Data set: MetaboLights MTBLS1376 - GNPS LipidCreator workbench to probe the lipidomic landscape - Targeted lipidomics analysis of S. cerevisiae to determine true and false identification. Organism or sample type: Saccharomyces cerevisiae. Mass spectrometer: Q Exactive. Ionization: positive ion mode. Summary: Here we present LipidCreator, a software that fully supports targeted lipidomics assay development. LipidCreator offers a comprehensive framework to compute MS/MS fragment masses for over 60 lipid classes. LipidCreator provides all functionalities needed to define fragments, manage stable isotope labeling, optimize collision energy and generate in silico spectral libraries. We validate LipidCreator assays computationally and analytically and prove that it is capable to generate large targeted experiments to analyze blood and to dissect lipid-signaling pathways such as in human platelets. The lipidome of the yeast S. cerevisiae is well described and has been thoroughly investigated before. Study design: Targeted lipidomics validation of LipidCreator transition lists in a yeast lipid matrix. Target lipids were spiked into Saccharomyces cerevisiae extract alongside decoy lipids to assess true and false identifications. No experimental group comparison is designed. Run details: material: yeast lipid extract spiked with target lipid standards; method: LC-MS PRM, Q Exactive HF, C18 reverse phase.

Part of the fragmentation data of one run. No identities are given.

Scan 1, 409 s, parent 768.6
56.0 4
59.8 3
60.9 3
63.1 4
65.2 3
93.8 4
117.5 3
130.9 3
158.1 3
177.4 3
212.0 100
212.8 3
253.5 3
376.8 28
383.3 6
394.9 4
474.8 15

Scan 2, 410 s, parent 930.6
65.7 6
65.7 8
68.4 7
75.6 6
99.9 6
105.6 6
129.8 6
139.0 6
184.1 50
212.0 100
212.0 71
238.4 6
239.3 6
267.8 6
303.5 23
327.3 5
431.9 6
731.7 6

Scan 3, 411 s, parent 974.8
68.2 4
68.4 5
71.1 4
71.4 4
79.3 5
89.3 4
109.3 5
126.3 4
138.2 4
153.4 4
169.2 5
171.6 4
212.0 26
212.0 100
252.6 4
303.5 20
332.3 4
337.8 5
348.7 4
355.2 5
533.7 5
585.5 4
617.6 4

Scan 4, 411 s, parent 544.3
51.9 4
53.1 5
53.2 6
56.5 5
60.0 5
63.1 5
64.7 5
67.8 5
69.7 6
70.5 5
70.7 5
80.7 5
84.6 5
88.6 6
95.8 5
149.8 5
174.4 5
181.7 5
186.9 5
191.0 5
211.8 100
211.8 59
217.1 6
256.0 5
256.8 6
303.5 25
305.9 6
351.8 5
382.0 5

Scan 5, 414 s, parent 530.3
60.6 6
61.3 6
62.8 7
65.6 6
65.7 7
67.2 6
71.3 7
73.0 6
74.4 7
74.6 6
79.7 6
114.3 6
133.1 8
139.3 6
146.2 6
149.9 6
158.1 5
212.0 100
212.0 60
220.3 6
245.4 6
303.5 13
359.2 41
367.7 5
485.3 21
486.7 5
495.4 7
506.0 6
520.7 7
530.4 34

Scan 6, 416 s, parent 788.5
60.4 4
60.7 4
63.1 4
64.2 4
65.7 4
65.7 4
65.7 4
68.4 4
68.4 4
68.4 3
73.9 4
74.2 3
74.6 4
77.9 4
81.2 3
89.1 6
117.1 4
133.1 13
136.1 3
177.1 6
184.1 22
191.2 3
195.4 3
212.0 100
217.9 4
246.7 4
267.0 3
303.5 18
409.1 4
568.2 4
682.6 5
737.0 4

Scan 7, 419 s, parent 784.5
54.7 3
56.1 3
56.8 3
57.0 3
58.3 3
60.7 4
60.7 3
62.3 4
65.7 4
71.4 4
77.8 3
84.0 3
87.8 3
108.9 3
141.1 3
150.4 3
155.1 3
177.4 3
182.7 4
184.1 5
187.0 3
212.0 100
303.5 13
372.9 3
392.8 17
459.3 3
490.8 4
751.7 4

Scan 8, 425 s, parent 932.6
65.6 3
68.4 3
71.4 4
74.5 4
74.6 3
87.9 3
88.7 3
106.1 3
107.2 3
108.9 3
116.2 3
176.6 3
184.1 5
212.0 100
248.0 3
248.9 3
283.4 3
290.5 3
303.5 7
373.1 3
519.7 3
540.8 21
545.8 4
561.1 4
638.7 18

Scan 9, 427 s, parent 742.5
303.5 6
465.4 100
528.8 10
546.8 15
712.9 7

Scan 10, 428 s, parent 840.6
60.2 4
63.0 4
71.2 4
71.3 4
71.4 5
72.3 4
91.6 4
93.1 4
184.1 5
193.8 4
201.0 4
212.0 32
212.0 100
214.9 5
303.5 15
402.8 4
424.2 5
546.8 55
644.8 17
755.9 5

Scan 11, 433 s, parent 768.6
54.4 3
57.0 3
58.0 4
59.0 4
60.6 4
60.6 3
63.0 4
65.6 4
65.6 4
65.6 4
65.6 4
68.9 3
71.3 4
84.8 4
89.3 5
109.1 4
111.2 3
149.7 4
157.6 4
160.2 3
184.1 6
212.0 100
247.0 4
313.2 4
317.2 4
376.8 23
394.9 6
474.8 23
491.4 18
579.7 4
585.4 6
642.5 4
688.6 4
709.4 18
768.5 15

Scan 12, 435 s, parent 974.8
68.2 4
69.9 4
70.6 3
74.5 4
97.7 4
126.2 4
127.6 3
175.5 3
183.5 4
187.4 4
198.6 4
205.8 4
212.0 18
212.0 100
232.3 4
260.8 4
303.5 13
327.4 4
820.0 3
903.9 4
913.3 4
943.4 4

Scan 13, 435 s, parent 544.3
69.4 4
80.5 4
80.9 4
85.7 4
88.8 4
89.8 4
92.6 4
99.9 4
211.8 29
211.8 100
253.2 4
254.9 3
297.2 4
303.5 16
339.3 5
355.1 4

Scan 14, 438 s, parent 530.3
57.1 4
60.4 4
63.0 4
63.9 5
64.4 5
65.5 5
65.6 5
65.7 5
65.7 5
67.7 5
73.0 9
74.4 4
77.8 4
77.8 5
89.1 9
110.2 5
113.1 5
133.1 8
173.9 5
176.8 4
212.0 100
212.0 32
267.0 5
291.2 6
359.2 33
380.1 4
417.6 5
454.5 5
475.1 5
485.3 17
530.4 29

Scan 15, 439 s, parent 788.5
58.3 5
60.8 5
62.9 5
63.0 5
63.0 5
68.5 5
68.5 4
71.3 5
103.8 5
141.9 7
142.4 4
169.3 5
180.8 5
184.1 21
198.4 5
205.0 5
212.0 41
212.0 100
273.7 5
345.2 5
405.2 5
769.5 5

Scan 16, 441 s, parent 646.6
63.0 3
63.1 2
65.6 2
66.2 2
67.1 2
68.2 3
71.6 2
74.5 2
87.8 3
98.4 2
128.4 3
132.6 2
149.8 2
164.3 3
184.1 100
212.0 18
212.0 57
217.4 3
265.8 3
284.6 2
303.5 12
331.1 2
350.1 3
363.2 3
435.9 2
498.4 3
642.7 3
646.4 10

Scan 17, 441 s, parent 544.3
65.0 7
65.1 7
65.1 7
77.1 5
77.1 6
83.3 5
83.7 6
84.5 5
85.9 6
101.2 5
114.6 5
120.7 5
124.0 6
127.5 6
134.9 5
162.0 5
204.0 6
211.8 76
211.8 100
303.5 19
524.2 6

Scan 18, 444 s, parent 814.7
58.2 6
60.4 5
60.4 6
60.5 5
62.7 6
65.5 7
65.6 5
66.7 6
95.1 6
159.3 5
182.7 6
184.1 20
190.1 7
190.7 5
212.0 66
212.0 100
230.4 6
250.8 6
303.5 27
318.9 6
448.4 8
450.8 6
471.4 6
610.9 6
695.9 7

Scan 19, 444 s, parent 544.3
57.5 4
59.8 4
65.2 4
70.8 4
73.3 4
73.9 4
74.0 4
77.3 4
80.9 4
82.0 4
101.5 4
102.9 4
111.6 4
115.3 4
128.7 4
141.0 4
145.3 3
162.1 5
180.8 4
183.2 4
184.1 4
211.8 100
211.8 18
270.4 4
303.5 16
521.9 4

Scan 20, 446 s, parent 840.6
58.7 6
65.1 6
67.8 6
70.4 6
91.1 7
108.3 5
109.6 8
123.2 6
159.5 7
162.1 6
165.7 6
184.1 7
342.4 7
505.6 7
517.9 7
528.8 15
546.8 100
626.8 8
644.8 15
712.6 14
739.0 7

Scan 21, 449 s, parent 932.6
67.5 3
68.4 3
71.3 3
78.0 3
87.2 3
88.6 3
109.8 3
114.8 3
118.7 3
121.3 3
121.4 3
136.6 3
158.5 3
166.0 3
184.1 15
212.0 100
281.1 3
301.9 3
449.7 4
540.8 18
554.2 3
638.7 18
709.2 4
740.5 4

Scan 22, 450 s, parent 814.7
65.0 5
65.2 6
67.9 5
70.8 6
74.0 6
74.0 5
80.9 5
98.7 5
103.6 5
104.1 5
107.5 5
142.7 7
143.8 6
184.1 55
211.7 100
211.7 62
303.5 15
351.1 5
399.6 5
419.7 6
459.8 6
481.3 5
502.0 5
522.3 5
613.1 6
794.4 6
807.4 7

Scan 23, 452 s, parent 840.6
60.5 6
60.5 5
60.6 4
60.6 4
63.0 4
65.6 7
65.6 4
68.4 4
71.0 4
71.1 4
71.1 4
71.3 4
71.4 4
108.7 4
109.1 3
134.8 4
153.6 5
165.7 4
184.1 22
212.0 100
212.0 23
344.0 5
504.5 5
528.8 6
535.5 5
546.8 58
550.9 5
614.8 4
638.7 5
644.8 9

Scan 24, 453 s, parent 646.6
53.3 4
59.9 5
64.7 5
64.9 8
67.6 5
67.7 5
67.9 6
68.3 5
70.0 5
70.5 5
76.9 4
85.3 5
88.3 5
97.8 6
107.9 5
109.8 5
110.7 5
115.9 5
141.7 5
143.2 6
152.1 6
183.8 6
184.1 100
259.9 5
269.9 5
303.5 30
438.3 5
500.0 7
544.8 6
568.8 6
646.4 12

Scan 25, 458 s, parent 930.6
65.5 4
72.5 4
73.8 4
74.3 4
95.9 4
103.7 4
115.1 4
184.1 32
196.5 4
197.2 4
206.2 4
212.0 24
212.0 100
240.5 4
245.3 4
469.4 4
518.6 4
548.1 5

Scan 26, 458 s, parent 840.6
60.0 6
65.0 7
65.1 5
65.1 6
65.1 5
67.7 6
73.8 6
95.0 5
117.0 5
122.3 5
124.0 5
135.3 5
153.1 5
166.4 5
168.5 5
184.1 13
222.7 6
264.7 5
303.5 10
393.8 6
465.4 5
528.8 6
546.8 100
644.8 21
712.8 11

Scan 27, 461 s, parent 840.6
59.7 6
59.8 8
59.9 6
61.3 6
62.3 7
64.7 6
94.1 6
111.7 5
113.2 6
121.2 5
123.6 6
127.6 7
143.1 7
159.9 7
163.1 7
184.1 14
194.7 6
214.4 6
223.8 5
228.2 7
286.5 7
300.7 6
303.5 25
401.8 7
514.3 7
528.8 25
546.8 100
570.9 7
576.8 7
644.8 33
712.9 25
737.2 8

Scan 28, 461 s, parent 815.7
57.0 4
58.3 4
59.6 4
60.6 4
61.0 4
63.0 5
63.1 4
63.1 5
65.5 4
68.2 4
68.4 4
69.6 5
71.3 4
74.3 4
74.4 4
75.5 4
81.1 5
93.3 4
127.0 4
140.3 5
149.5 4
184.1 18
185.1 5
190.1 5
212.0 29
212.0 100
772.1 4

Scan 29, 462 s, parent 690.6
55.1 2
62.3 3
65.0 2
73.7 3
73.8 2
76.8 3
89.6 2
98.7 3
121.8 3
127.0 3
130.5 2
135.6 3
152.5 3
184.1 18
185.1 3
385.2 4
454.9 3
690.5 100

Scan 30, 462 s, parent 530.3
60.6 4
61.4 5
63.0 5
63.0 5
68.3 4
68.4 4
68.4 4
68.4 4
68.4 4
71.2 4
89.1 5
100.3 4
109.2 5
113.6 4
119.1 4
121.5 4
133.1 9
144.8 4
165.1 5
172.2 4
173.1 16
193.4 4
212.0 100
280.0 4
325.9 4
327.0 5
359.2 34
389.5 4
439.7 5
462.8 4
479.0 5
485.3 7
493.5 4
495.5 4
530.4 21
530.4 8

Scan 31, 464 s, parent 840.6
64.8 6
67.7 6
70.6 7
76.8 6
85.6 6
97.1 6
158.6 7
184.1 22
188.8 7
219.1 6
238.5 6
270.8 6
290.2 6
340.6 7
499.0 7
528.8 26
546.8 100
644.8 11
712.4 20

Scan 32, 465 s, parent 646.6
50.8 6
53.0 7
54.8 6
56.1 6
60.7 6
63.0 6
65.5 6
65.6 6
68.1 6
68.4 6
81.1 6
89.2 6
90.3 6
173.4 7
184.1 37
212.0 84
212.0 100
274.9 6
399.3 7

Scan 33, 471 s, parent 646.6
54.4 3
57.8 3
62.4 3
73.3 3
83.9 3
88.6 3
102.7 3
108.2 3
111.1 3
116.9 3
178.1 3
184.1 20
264.3 80
265.3 84
266.3 35
360.4 3
362.3 3
368.7 3
392.7 3
446.4 6
447.4 15
448.4 35
450.3 3
464.4 19
465.5 31
466.5 100
515.1 3
601.9 3
628.5 80
646.4 4

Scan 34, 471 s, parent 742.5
58.2 5
65.7 5
68.4 5
74.5 6
79.0 5
92.3 5
99.1 5
108.0 5
127.3 5
127.3 5
149.8 5
182.0 4
184.1 26
210.4 5
211.9 8
211.9 17
211.9 100
211.9 25
212.0 47
212.0 53
212.0 35
212.0 9
212.0 5
237.9 6
313.3 6
333.4 5
370.7 6
615.7 6
655.2 5
711.1 5

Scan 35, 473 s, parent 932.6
65.7 5
65.7 5
69.2 4
71.4 5
71.4 5
85.5 6
93.8 5
141.7 5
184.1 8
211.9 17
211.9 100
211.9 47
212.0 33
212.0 37
212.0 37
212.0 24
212.0 6
212.3 5
316.7 5
347.7 5
520.8 5

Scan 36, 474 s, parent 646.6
184.1 8
201.2 2
252.3 2
264.3 79
265.3 96
266.3 40
282.3 5
283.3 5
303.5 6
436.4 9
446.4 13
447.4 18
448.4 40
450.5 7
464.4 26
465.4 39
466.5 100
505.4 13
628.5 89

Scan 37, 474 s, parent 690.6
59.2 5
64.0 5
64.7 5
68.4 5
69.1 5
71.3 4
72.3 5
81.5 5
131.3 5
141.3 5
211.9 10
211.9 46
211.9 100
211.9 30
212.0 24
212.0 34
212.0 25
212.0 9
222.7 5
243.5 5
257.1 6
303.5 18
338.2 5
381.4 5
470.5 5
624.3 6
675.6 5
690.5 57

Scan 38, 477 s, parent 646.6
184.1 3
208.7 2
264.3 79
265.3 81
266.3 36
282.3 3
283.3 4
436.4 3
446.4 10
446.5 3
447.4 17
448.4 44
450.5 4
464.4 20
465.4 34
466.5 100
505.4 55
628.5 90

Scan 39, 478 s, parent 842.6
63.0 4
68.7 4
69.2 5
71.1 4
71.2 5
74.6 4
123.3 4
184.1 24
211.9 5
211.9 16
211.9 100
211.9 18
212.0 33
212.0 43
212.0 29
212.0 9
236.0 4
236.9 4
257.0 5
364.6 4
375.7 5
404.4 5
430.7 5
435.8 6
566.5 4
586.1 5

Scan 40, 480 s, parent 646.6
56.5 4
57.4 6
65.1 5
65.2 4
136.2 5
184.1 7
264.3 77
265.3 85
266.3 38
303.5 22
334.3 5
379.1 5
446.4 6
447.4 8
448.4 39
462.9 5
464.4 23
465.5 43
466.5 100
505.4 94
628.5 97
